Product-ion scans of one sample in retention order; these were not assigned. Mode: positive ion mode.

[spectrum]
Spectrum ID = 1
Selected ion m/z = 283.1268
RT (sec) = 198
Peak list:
[59.052,589]
[61.897,589]
[64.965,589]
[69.048,589]
[70.894,589]
[81.048,589]
[82.011,589]
[88.049,589]
[98.986,1178]
[101.031,589]
[109.079,589]
[114.943,589]
[120.846,589]
[122.081,589]
[136.062,9999]
[141.036,589]
[144.060,589]
[148.066,1178]
[149.029,1178]
[150.026,1178]
[180.973,1178]
[241.001,1178]

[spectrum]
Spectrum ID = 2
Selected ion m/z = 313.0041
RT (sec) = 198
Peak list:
[89.027,3332]
[91.056,9999]
[93.073,3332]
[94.065,3332]
[98.979,3332]
[100.096,3332]
[104.869,3332]
[107.128,3332]
[121.089,3332]
[122.082,3332]
[136.065,9999]
[183.110,3332]
[189.178,3332]
[191.060,3332]
[203.935,3332]
[206.224,3332]
[228.908,6664]
[239.100,6664]
[252.962,3332]
[263.255,3332]
[270.924,3332]
[271.947,3332]

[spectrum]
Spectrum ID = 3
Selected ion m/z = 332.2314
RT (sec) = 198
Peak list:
[59.044,1999]
[85.030,9999]
[86.099,9999]
[87.060,3999]
[98.975,3999]
[103.041,1999]
[113.103,1999]
[117.849,1999]
[126.997,1999]
[128.115,1999]
[140.823,1999]
[145.060,3999]
[153.015,1999]
[164.143,1999]
[173.131,9999]
[200.825,1999]
[208.886,1999]
[212.134,1999]
[232.926,3999]
[258.062,3999]
[261.032,3999]
[291.934,3999]

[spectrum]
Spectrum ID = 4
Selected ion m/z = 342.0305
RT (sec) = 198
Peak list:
[63.091,1111]
[70.067,1111]
[86.097,2221]
[98.979,6347]
[119.022,1111]
[124.940,1111]
[145.957,2221]
[149.036,2221]
[154.930,1111]
[160.842,1111]
[199.100,2221]
[200.920,1111]
[201.937,1111]
[214.968,2221]
[215.955,3332]
[216.999,1111]
[239.959,1111]
[240.997,9999]
[242.969,1111]
[247.109,1111]
[259.004,2221]
[259.959,2221]

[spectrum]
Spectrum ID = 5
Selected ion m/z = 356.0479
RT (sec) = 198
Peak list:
[40.959,650]
[52.058,650]
[71.910,650]
[98.068,650]
[98.980,1300]
[111.958,650]
[144.891,650]
[152.171,650]
[179.803,650]
[190.055,650]
[212.935,650]
[213.857,650]
[214.960,650]
[216.901,650]
[220.076,650]
[228.078,650]
[240.988,650]
[256.975,9999]
[272.121,650]
[274.983,650]
[296.950,1300]
[338.026,1300]

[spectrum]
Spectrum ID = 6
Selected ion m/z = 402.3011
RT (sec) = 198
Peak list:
[42.998,3332]
[43.956,3332]
[54.030,3332]
[58.962,3332]
[71.087,3332]
[98.976,3332]
[137.138,3332]
[163.145,6664]
[171.992,3332]
[189.184,6664]
[233.997,3332]
[246.881,3332]
[256.049,3332]
[256.970,9999]
[268.231,3332]
[273.898,3332]
[288.076,2856]
[342.032,3332]
[352.785,3332]
[354.831,3332]
[361.964,3332]
[389.242,3332]

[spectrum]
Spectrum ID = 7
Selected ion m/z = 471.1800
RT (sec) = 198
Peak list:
[43.063,1058]
[67.928,1058]
[114.059,1058]
[173.071,1058]
[212.243,1058]
[217.030,1058]
[227.936,1058]
[232.883,1058]
[245.298,1058]
[257.746,1058]
[271.158,1058]
[280.239,1058]
[313.004,2115]
[319.316,907]
[343.693,907]
[383.081,1058]
[408.819,1058]
[411.193,1058]
[418.690,1058]
[421.450,1058]
[430.178,1058]
[471.176,9999]

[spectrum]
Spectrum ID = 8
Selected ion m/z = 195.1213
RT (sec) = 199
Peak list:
[45.038,1290]
[59.062,1290]
[80.054,1936]
[103.065,645]
[104.050,645]
[105.880,645]
[112.864,1290]
[121.078,1290]
[133.083,1290]
[134.089,1936]
[135.096,3225]
[136.106,1936]
[137.062,1290]
[138.114,1290]
[149.111,9999]
[150.120,1290]
[156.086,1290]
[164.976,1290]
[177.110,1290]
[178.069,1290]
[180.165,1290]
[195.124,5117]

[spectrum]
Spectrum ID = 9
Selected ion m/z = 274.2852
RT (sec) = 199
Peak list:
[71.088,2333]
[85.031,5834]
[88.083,3501]
[98.977,6581]
[102.097,2333]
[109.940,1166]
[111.976,1166]
[112.918,1166]
[113.098,2333]
[116.974,1166]
[117.979,1166]
[121.158,1166]
[122.071,1166]
[123.086,1166]
[136.046,2333]
[139.125,2333]
[160.833,2333]
[174.903,2333]
[232.921,2333]
[233.780,2333]
[256.270,4665]
[274.286,9999]

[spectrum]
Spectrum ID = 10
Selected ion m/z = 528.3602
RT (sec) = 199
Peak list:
[70.067,3999]
[89.033,3999]
[211.155,3999]
[274.281,3999]
[299.017,3999]
[308.935,1999]
[309.199,1999]
[311.093,1999]
[317.698,1999]
[318.307,3999]
[320.752,3999]
[320.898,1999]
[321.286,1999]
[328.240,9999]
[351.000,3999]
[361.194,3999]
[386.256,3999]
[387.450,3999]
[440.243,3999]
[445.991,3999]
[487.911,3999]
[490.516,3999]

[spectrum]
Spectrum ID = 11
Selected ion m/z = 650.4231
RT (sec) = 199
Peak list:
[89.060,9999]
[133.093,6664]
[137.871,6664]
[177.124,6664]
[193.115,6664]
[261.911,3332]
[265.169,3332]
[269.275,3332]
[271.773,3332]
[283.173,6664]
[291.051,6664]
[327.009,6664]
[363.221,6664]
[415.275,6664]
[419.257,6664]
[493.365,6664]
[498.855,6664]
[509.426,6664]
[525.728,6664]
[557.459,6664]
[590.865,6664]
[615.369,6664]

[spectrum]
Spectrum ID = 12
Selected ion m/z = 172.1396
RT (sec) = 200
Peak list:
[43.018,2500]
[48.947,2500]
[49.990,2500]
[51.964,2500]
[52.929,2500]
[57.034,2500]
[58.064,9999]
[59.073,5000]
[60.083,5000]
[67.057,5000]
[69.070,2500]
[70.035,2500]
[72.044,2500]
[74.085,2500]
[83.040,2500]
[101.042,2500]
[102.059,5000]
[102.934,2500]
[104.921,2500]
[112.928,5000]
[132.074,5000]
[172.139,7499]

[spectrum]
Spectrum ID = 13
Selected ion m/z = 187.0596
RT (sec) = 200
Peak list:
[46.065,7499]
[47.948,2500]
[55.057,2500]
[58.997,5000]
[61.010,2500]
[70.067,2500]
[71.056,2500]
[72.046,2500]
[80.055,5000]
[81.046,5000]
[83.061,9999]
[84.999,2500]
[85.996,2500]
[87.039,2500]
[88.024,7499]
[94.033,2500]
[95.066,2500]
[96.082,2500]
[97.068,2500]
[98.979,5000]
[104.911,5000]
[113.007,7499]

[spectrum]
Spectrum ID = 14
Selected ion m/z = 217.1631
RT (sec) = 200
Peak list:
[55.056,932]
[72.082,9999]
[74.935,445]
[98.977,4694]

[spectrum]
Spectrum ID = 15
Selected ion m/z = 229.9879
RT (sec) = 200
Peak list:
[55.052,3559]
[57.015,1780]
[59.064,1780]
[67.914,1780]
[72.087,1780]
[84.078,1780]
[93.074,1780]
[96.889,1780]
[98.979,7118]
[102.967,1780]
[106.974,3559]
[107.090,1780]
[114.953,1780]
[117.012,1780]
[117.840,1780]
[123.981,1780]
[124.994,1780]
[137.997,3559]
[145.085,3559]
[157.083,9999]
[173.077,7118]
[184.096,3559]

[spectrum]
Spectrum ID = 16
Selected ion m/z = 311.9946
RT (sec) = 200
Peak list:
[47.924,2500]
[73.068,2500]
[84.083,2500]
[102.056,7499]
[110.845,2500]
[113.076,2500]
[115.009,2500]
[120.083,9999]
[124.995,5000]
[131.079,2500]
[136.067,2500]
[141.954,2500]
[149.025,5000]
[152.012,9999]
[154.938,2500]
[157.046,2500]
[161.945,2500]
[164.972,2500]
[166.092,7499]
[167.981,2500]
[171.870,2500]
[229.939,5000]

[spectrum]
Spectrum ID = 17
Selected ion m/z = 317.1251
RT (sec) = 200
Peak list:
[47.998,843]
[51.004,843]
[60.995,843]
[68.052,843]
[91.056,843]
[96.081,843]
[97.100,843]
[98.979,6142]
[103.924,843]
[116.098,843]
[119.088,3374]
[127.897,843]
[144.065,843]
[147.088,9999]
[152.006,1687]
[170.043,2529]
[172.903,1687]
[190.918,2529]
[214.962,1687]
[234.931,2529]
[256.981,6386]
[258.979,1687]

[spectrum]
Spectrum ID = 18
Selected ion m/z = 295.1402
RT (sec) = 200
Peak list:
[45.048,440]
[60.047,1163]
[80.104,440]
[98.973,440]
[102.059,1100]
[112.041,660]
[118.126,440]
[120.083,9999]
[131.053,440]
[132.062,440]
[136.067,440]
[149.031,881]
[153.161,660]
[161.111,440]
[163.882,440]
[166.092,881]
[168.874,440]
[189.113,440]
[190.088,440]
[191.857,440]
[199.030,440]
[201.056,440]

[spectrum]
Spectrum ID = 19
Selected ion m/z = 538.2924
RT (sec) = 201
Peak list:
[98.131,1372]
[101.072,2744]
[147.071,3430]
[149.070,3430]
[217.152,2059]
[221.090,2744]
[223.069,4411]
[245.142,2744]
[256.968,2059]
[276.144,3430]
[277.138,2744]
[281.068,9706]
[282.063,4118]
[283.065,9999]
[294.162,2059]
[328.977,2059]
[338.977,5195]
[341.032,2744]
[343.031,2744]
[415.057,2059]
[417.055,4314]
[505.124,3823]

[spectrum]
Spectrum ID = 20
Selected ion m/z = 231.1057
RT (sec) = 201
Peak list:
[53.043,5000]
[56.932,5000]
[59.055,5000]
[69.074,5000]
[81.049,5000]
[86.099,9999]
[90.083,5000]
[97.046,5000]
[98.979,5000]
[112.931,5000]
[130.055,5000]
[148.907,5000]
[157.186,4284]
[157.912,4284]
[158.018,4284]
[159.132,4284]
[171.077,5000]
[182.810,5000]
[196.971,5000]
[209.935,5000]
[214.003,9999]
[222.998,5000]

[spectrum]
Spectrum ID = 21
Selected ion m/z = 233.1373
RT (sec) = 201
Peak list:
[40.047,502]
[40.961,502]
[46.065,1003]
[52.006,502]
[56.965,2007]
[59.955,502]
[65.938,502]
[68.053,502]
[70.050,502]
[80.938,502]
[83.003,502]
[88.029,502]
[89.963,502]
[98.982,1003]
[103.059,502]
[104.039,502]
[107.054,502]
[117.071,502]
[121.080,502]
[160.122,1505]
[170.102,2007]
[187.125,9999]

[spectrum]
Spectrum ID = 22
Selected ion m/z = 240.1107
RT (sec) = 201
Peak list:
[45.037,2500]
[56.967,2500]
[82.071,2500]
[89.062,2500]
[92.952,2500]
[98.979,9999]
[99.978,2500]
[112.072,2500]
[118.055,2500]
[127.995,2500]
[134.058,2500]
[138.962,2500]
[160.137,2143]
[161.145,2143]
[163.102,2500]
[170.078,2500]
[180.977,2500]
[187.125,7499]
[196.112,2500]
[198.986,2500]
[212.083,2500]
[223.155,2500]

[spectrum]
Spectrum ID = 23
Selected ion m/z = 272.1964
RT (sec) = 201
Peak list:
[60.083,989]
[83.088,989]
[85.031,9999]
[98.977,659]
[144.109,659]
[181.992,659]

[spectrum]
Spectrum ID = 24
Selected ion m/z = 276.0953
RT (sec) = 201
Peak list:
[43.937,4284]
[45.017,4284]
[46.939,4284]
[55.057,5000]
[60.893,5000]
[72.008,5000]
[85.034,9999]
[98.979,9999]
[148.885,5000]
[156.027,5000]
[159.103,5000]
[160.945,5000]
[168.150,5000]
[174.129,9999]
[176.927,4284]
[177.981,4284]
[178.807,4284]
[185.078,5000]
[190.905,5000]
[234.190,9999]
[234.918,5000]
[259.078,5000]

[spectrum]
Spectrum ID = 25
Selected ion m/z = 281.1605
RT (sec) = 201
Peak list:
[57.074,1597]
[80.081,1597]
[98.061,1597]
[98.979,4790]
[109.061,1597]
[112.989,1597]
[117.950,1597]
[119.050,1597]
[120.092,1597]
[123.048,1597]
[125.839,1597]
[131.102,1597]
[134.063,1597]
[136.082,9999]
[144.070,1597]
[149.029,3193]
[150.034,3193]
[151.036,4790]
[156.964,1597]
[178.043,1597]
[194.931,3193]
[198.986,4790]

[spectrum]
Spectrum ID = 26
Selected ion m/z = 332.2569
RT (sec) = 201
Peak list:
[60.084,595]
[85.030,9999]
[103.041,405]
[135.118,405]
[144.107,506]
[145.057,506]
[332.253,1031]

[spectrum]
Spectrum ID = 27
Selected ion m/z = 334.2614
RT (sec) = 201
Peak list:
[54.039,1772]
[60.080,3545]
[85.030,9999]
[86.037,1772]
[98.982,3545]
[145.051,3545]
[147.091,3545]
[166.821,1772]
[169.996,1772]
[183.009,1772]
[193.183,1772]
[216.928,1772]
[226.254,1772]
[232.930,1772]
[234.929,1772]
[240.979,1772]
[255.162,1772]
[280.291,1772]
[290.797,1772]
[294.871,1772]
[298.172,1772]
[332.260,3545]

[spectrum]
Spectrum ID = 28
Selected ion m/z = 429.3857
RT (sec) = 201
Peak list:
[64.019,5000]
[75.031,5000]
[113.078,5000]
[116.889,5000]
[118.999,5000]
[127.863,5000]
[150.007,5000]
[158.140,5000]
[163.906,5000]
[166.837,5000]
[167.911,5000]
[180.199,5000]
[187.148,5000]
[194.857,5000]
[208.986,5000]
[240.896,5000]
[241.143,5000]
[243.041,5000]
[270.838,5000]
[290.014,5000]
[303.671,5000]
[368.960,9999]

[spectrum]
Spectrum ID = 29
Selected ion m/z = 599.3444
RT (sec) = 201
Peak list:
[40.934,5000]
[58.069,5000]
[65.072,5000]
[72.043,9999]
[78.952,5000]
[82.942,5000]
[155.017,5000]
[167.862,5000]
[173.034,5000]
[212.102,5000]
[240.986,5000]
[260.966,5000]
[272.959,5000]
[276.172,5000]
[334.125,5000]
[334.799,5000]
[338.941,5000]
[339.296,5000]
[427.315,5000]
[429.392,5000]
[457.479,5000]
[474.816,5000]

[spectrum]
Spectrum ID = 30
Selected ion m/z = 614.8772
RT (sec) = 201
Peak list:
[43.035,5000]
[168.214,5000]
[175.098,5000]
[210.794,5000]
[222.958,5000]
[223.084,5000]
[233.999,5000]
[279.285,5000]
[314.959,5000]
[316.852,5000]
[328.982,5000]
[333.853,5000]
[342.149,5000]
[350.945,5000]
[370.167,5000]
[391.277,5000]
[423.871,5000]
[468.921,5000]
[492.919,5000]
[499.769,5000]
[554.987,9999]
[570.865,9999]

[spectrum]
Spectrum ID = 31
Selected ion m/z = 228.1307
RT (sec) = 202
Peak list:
[42.948,1999]
[56.040,1999]
[81.072,3999]
[83.072,1999]
[84.095,1999]
[84.985,1999]
[85.979,1999]
[95.005,1999]
[98.978,6000]
[100.973,1999]
[104.003,1999]
[105.978,1999]
[110.903,1999]
[111.057,1999]
[112.052,9999]
[119.088,1999]
[123.072,1999]
[123.907,1999]
[125.105,1999]
[126.082,1999]
[127.010,1999]
[184.074,3999]

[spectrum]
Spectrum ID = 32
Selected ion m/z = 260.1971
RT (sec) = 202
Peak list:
[60.082,430]
[85.032,9999]

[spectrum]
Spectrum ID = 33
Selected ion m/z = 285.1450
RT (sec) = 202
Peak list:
[85.030,9999]
[98.075,727]
[98.978,587]
[188.074,470]
[260.197,470]

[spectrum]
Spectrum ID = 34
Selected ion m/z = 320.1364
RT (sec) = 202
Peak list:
[49.027,2500]
[49.970,2500]
[80.919,2500]
[96.958,2500]
[98.978,9999]
[107.032,2500]
[120.084,5000]
[124.020,2500]
[127.057,2500]
[128.844,2500]
[132.921,5000]
[136.118,2500]
[140.091,2500]
[144.097,2500]
[144.823,2500]
[155.185,2500]
[158.862,2500]
[158.995,2500]
[163.927,2500]
[164.817,2500]
[184.091,5000]
[302.986,5000]

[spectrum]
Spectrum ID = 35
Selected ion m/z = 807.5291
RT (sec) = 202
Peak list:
[86.962,9999]
[169.158,5000]
[171.068,5000]
[184.079,9999]
[184.873,5000]
[200.202,9999]
[206.868,5000]
[216.118,5000]
[224.779,5000]
[229.045,9999]
[229.918,5000]
[234.081,5000]
[240.890,9999]
[242.085,9999]
[404.365,5000]
[413.127,5000]
[427.481,5000]
[440.385,5000]
[544.650,5000]
[699.332,9999]
[729.543,9999]
[799.752,9999]

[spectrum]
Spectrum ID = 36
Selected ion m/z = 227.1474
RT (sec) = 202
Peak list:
[45.940,3332]
[50.054,3332]
[51.971,3332]
[56.962,3332]
[59.057,3332]
[84.959,3332]
[85.933,3332]
[96.088,3332]
[98.980,6664]
[100.939,3332]
[103.008,3332]
[113.003,3332]
[125.098,6664]
[126.028,6664]
[135.103,3332]
[149.108,6664]
[164.025,3332]
[168.117,3332]
[177.948,3332]
[191.128,3332]
[192.851,3332]
[209.138,9999]

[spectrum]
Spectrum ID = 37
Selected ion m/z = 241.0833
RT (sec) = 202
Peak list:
[98.978,9999]
[141.016,404]
[154.046,2048]

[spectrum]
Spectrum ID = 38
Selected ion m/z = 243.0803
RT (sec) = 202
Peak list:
[54.986,1200]
[71.950,600]
[95.063,600]
[98.978,9999]
[99.976,600]
[100.977,1800]
[102.968,1200]
[112.925,1200]
[113.028,600]
[118.072,2400]
[119.078,2400]
[122.090,600]
[124.007,600]
[126.017,600]
[134.048,600]
[139.007,600]
[142.011,600]
[143.011,1800]
[147.846,600]
[154.051,1800]
[156.043,7773]
[197.080,1200]

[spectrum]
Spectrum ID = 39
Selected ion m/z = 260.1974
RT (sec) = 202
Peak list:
[85.030,9999]

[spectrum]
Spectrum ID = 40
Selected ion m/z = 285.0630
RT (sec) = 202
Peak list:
[60.082,554]
[85.030,9999]

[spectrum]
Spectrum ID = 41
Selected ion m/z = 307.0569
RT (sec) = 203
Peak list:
[41.062,2500]
[69.054,2500]
[82.991,2500]
[86.091,2500]
[86.962,2500]
[98.987,2500]
[121.036,2500]
[126.102,2500]
[126.945,2500]
[136.052,2500]
[143.120,2500]
[147.981,2500]
[149.022,2500]
[161.922,2500]
[172.143,5000]
[175.007,9999]
[213.247,2500]
[222.998,2500]
[225.021,9999]
[230.762,2500]
[233.001,2500]
[237.967,2500]

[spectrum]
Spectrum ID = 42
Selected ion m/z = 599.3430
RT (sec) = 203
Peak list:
[189.235,5000]
[192.021,5000]
[192.130,5000]
[193.836,5000]
[194.949,5000]
[200.972,5000]
[204.178,5000]
[221.096,5000]
[229.226,5000]
[229.849,5000]
[235.272,5000]
[247.158,5000]
[248.295,5000]
[251.899,5000]
[252.018,5000]
[252.795,5000]
[255.207,5000]
[256.191,9999]
[259.821,5000]
[261.044,9999]
[533.842,9999]
[549.222,9999]

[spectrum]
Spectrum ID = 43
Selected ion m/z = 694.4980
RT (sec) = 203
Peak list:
[89.067,6664]
[133.087,6664]
[171.953,3332]
[173.218,3332]
[174.994,3332]
[177.116,6664]
[184.087,3332]
[185.084,3332]
[189.894,3332]
[203.938,3332]
[216.056,3332]
[227.870,3332]
[235.830,3332]
[239.153,3332]
[246.893,3332]
[275.183,3332]
[284.116,3332]
[284.813,3332]
[286.699,3332]
[327.218,9999]
[459.282,6664]
[612.263,6664]

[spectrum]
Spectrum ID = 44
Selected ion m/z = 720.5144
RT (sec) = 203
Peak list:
[184.076,9999]
[193.999,2000]
[220.140,2000]
[231.179,2000]
[235.983,2000]
[236.288,4000]
[239.764,2000]
[241.962,2000]
[248.148,2000]
[255.191,2000]
[268.079,2000]
[273.823,2000]
[274.196,2000]
[278.724,2000]
[281.009,2000]
[282.266,2000]
[286.085,2000]
[289.124,2000]
[289.791,2000]
[416.869,4000]
[438.785,4000]
[456.845,4000]

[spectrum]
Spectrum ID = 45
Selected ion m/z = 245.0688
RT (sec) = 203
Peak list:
[58.998,616]
[80.051,1539]
[101.951,616]
[102.974,1877]
[110.036,1825]
[114.040,2390]
[116.020,616]
[119.041,1232]
[125.080,616]
[142.038,9999]

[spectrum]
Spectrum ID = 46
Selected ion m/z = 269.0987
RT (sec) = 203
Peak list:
[137.051,9999]

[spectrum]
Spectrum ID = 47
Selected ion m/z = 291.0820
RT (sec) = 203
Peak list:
[137.052,1534]
[159.032,9999]

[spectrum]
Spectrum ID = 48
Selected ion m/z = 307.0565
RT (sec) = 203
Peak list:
[56.968,1359]
[93.058,679]
[97.027,679]
[98.973,679]
[100.973,679]
[110.887,679]
[117.901,679]
[123.051,679]
[125.829,679]
[159.034,9999]
[163.041,679]
[168.827,679]
[175.005,2717]
[191.898,679]
[196.895,679]
[207.157,679]
[211.171,679]
[223.901,679]
[225.017,6000]
[228.290,679]
[229.920,679]
[234.911,679]

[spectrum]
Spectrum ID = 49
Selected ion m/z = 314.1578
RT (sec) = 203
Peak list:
[137.051,9999]

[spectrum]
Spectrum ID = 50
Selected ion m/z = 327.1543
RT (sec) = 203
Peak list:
[42.034,688]
[59.062,9999]
[98.987,929]
[137.047,892]

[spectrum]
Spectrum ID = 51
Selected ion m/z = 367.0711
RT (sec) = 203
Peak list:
[59.061,7128]
[98.991,1454]
[99.095,1454]
[117.060,727]
[121.134,727]
[137.052,727]
[140.938,727]
[174.990,2180]
[176.150,1454]
[198.883,727]
[208.980,1454]
[223.029,727]
[231.125,727]
[234.287,727]
[235.024,9999]
[236.128,727]
[236.997,727]
[240.981,727]
[241.095,727]
[244.168,2907]
[273.730,727]
[336.207,1454]

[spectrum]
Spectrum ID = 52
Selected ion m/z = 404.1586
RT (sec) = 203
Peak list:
[59.061,561]
[129.021,561]
[136.067,4438]
[137.049,9999]
[184.079,561]

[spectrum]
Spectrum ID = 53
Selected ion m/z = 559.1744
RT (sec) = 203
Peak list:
[159.032,5317]
[291.080,9999]

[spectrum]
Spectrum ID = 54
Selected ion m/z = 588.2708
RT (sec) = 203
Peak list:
[159.032,2937]
[258.997,979]
[261.914,979]
[265.259,979]
[291.080,6479]
[307.696,979]
[313.970,979]
[351.018,979]
[366.020,979]
[368.854,839]
[371.206,839]
[376.928,979]
[392.939,979]
[433.116,979]
[433.926,839]
[489.197,1958]
[494.280,979]
[549.192,979]
[554.961,979]
[562.221,979]
[586.405,979]
[588.268,9999]

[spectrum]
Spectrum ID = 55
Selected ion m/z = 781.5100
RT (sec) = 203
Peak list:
[67.930,3332]
[114.098,3332]
[130.950,3332]
[150.127,3332]
[160.026,3332]
[184.075,3332]
[200.247,3332]
[205.049,3332]
[211.077,3332]
[228.915,3332]
[242.172,3332]
[339.679,3332]
[355.249,3332]
[412.847,3332]
[450.377,3332]
[467.009,3332]
[479.531,6664]
[481.426,3332]
[485.056,3332]
[588.268,6664]
[629.830,6664]
[781.506,9999]

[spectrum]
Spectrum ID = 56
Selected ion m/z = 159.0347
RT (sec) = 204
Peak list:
[54.986,4392]
[56.968,797]
[68.052,1196]
[71.952,1196]
[76.930,797]
[98.976,9999]

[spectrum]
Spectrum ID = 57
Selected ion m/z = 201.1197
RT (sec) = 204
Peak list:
[47.999,652]
[53.999,652]
[54.987,1305]
[56.967,652]
[58.994,1305]
[59.929,652]
[69.041,652]
[71.939,652]
[76.926,652]
[79.985,652]
[80.950,1305]
[83.000,1305]
[85.026,652]
[87.942,652]
[97.080,3261]
[98.979,9999]
[99.980,3261]
[100.959,1305]
[111.005,652]
[112.924,652]
[116.971,652]
[121.104,652]

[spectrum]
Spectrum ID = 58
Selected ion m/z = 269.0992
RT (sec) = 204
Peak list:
[137.051,9999]

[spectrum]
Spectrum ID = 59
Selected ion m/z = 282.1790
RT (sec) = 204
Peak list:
[98.977,2326]
[137.051,9999]
[240.994,1036]

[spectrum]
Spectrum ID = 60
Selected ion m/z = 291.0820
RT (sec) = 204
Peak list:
[159.032,9999]

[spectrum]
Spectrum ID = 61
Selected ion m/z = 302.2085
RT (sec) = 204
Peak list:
[67.057,764]
[81.073,764]
[98.979,1146]
[102.094,9999]
[102.970,764]
[123.122,2629]
[159.034,4985]
[172.949,1146]
[260.971,764]
[302.206,1146]

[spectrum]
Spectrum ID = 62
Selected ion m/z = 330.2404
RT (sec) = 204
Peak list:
[43.024,444]
[60.057,888]
[67.054,888]
[69.070,444]
[85.030,9999]
[98.984,2220]
[99.966,444]
[109.106,1776]
[112.880,444]
[133.105,444]
[144.107,444]
[145.053,888]
[151.119,444]
[153.852,444]
[154.930,444]
[156.987,444]
[158.075,444]
[164.127,444]
[218.774,444]
[219.990,444]
[222.807,444]
[313.158,888]

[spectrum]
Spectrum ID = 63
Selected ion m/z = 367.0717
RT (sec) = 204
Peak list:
[42.035,1405]
[59.062,3510]
[98.976,2107]
[99.099,2810]
[104.990,1405]
[127.105,702]
[133.145,1405]
[137.051,1405]
[143.839,702]
[171.086,702]
[175.000,1405]
[176.158,2107]
[185.087,702]
[222.901,602]
[223.912,602]
[232.898,702]
[235.019,9999]
[240.984,702]
[244.166,1405]
[276.696,702]
[280.136,702]
[306.898,702]

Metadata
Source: Homo sapiens
Acquired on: ABI Sciex 6600 TripleTOF
Genotype: wild type
Material: breast cancer cells
Strain: MCF-7
Sample: treatment: Wild-type; chromatography: Reversed phase; ACQUITY UPLC BEH Amide (100 x 2.1mm,1.7um); sample source: MCF-7 cell
Study: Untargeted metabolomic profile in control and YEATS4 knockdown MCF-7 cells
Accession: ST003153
